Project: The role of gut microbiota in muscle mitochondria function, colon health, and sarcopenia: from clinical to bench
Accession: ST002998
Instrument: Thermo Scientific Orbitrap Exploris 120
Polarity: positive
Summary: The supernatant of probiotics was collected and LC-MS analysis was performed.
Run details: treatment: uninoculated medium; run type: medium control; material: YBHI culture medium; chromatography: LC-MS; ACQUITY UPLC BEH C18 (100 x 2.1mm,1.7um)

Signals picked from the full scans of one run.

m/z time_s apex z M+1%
858.9 214 9.3e5 1 52
625.3 214 9.1e5 - -
1044.1 214 8.7e5 - -
559.3 214 7.7e5 - -
1043.6 214 7.2e5 1 75
323.1 214 7.1e5 - -
511.3 214 5.5e5 - -
519.3 214 5.3e5 1 41
545.3 214 5.1e5 - -
303.1 214 4.0e5 - -
388.2 214 4.0e5 - -
957.5 214 3.6e5 - -
353.2 214 3.6e5 - -
632.3 214 3.2e5 - -
176.1 215 2.6e6 - -
76.0 215 2.4e6 - -
656.4 215 1.2e6 1 35
551.3 215 1.1e6 - -
326.1 215 8.4e5 - -
612.3 215 8.0e5 - -
787.9 215 7.4e5 1 44
298.1 215 7.3e5 - -
460.2 215 6.8e5 - -
174.1 215 6.6e5 - -
818.4 215 5.8e5 - -
363.1 215 5.7e5 - -
810.4 215 5.3e5 1 28
686.4 215 4.7e5 - -
821.4 215 4.7e5 - -
796.4 215 4.4e5 1 50
500.3 215 4.3e5 - -
446.2 215 4.1e5 - -
897.5 215 3.8e5 1 89
898.0 215 3.5e5 - -
829.4 215 3.1e5 - -
764.9 215 3.0e5 - -
186.1 215 2.4e5 - -
1129.1 215 2.4e5 - -
279.1 216 3.5e6 - -
278.2 216 3.4e6 - -
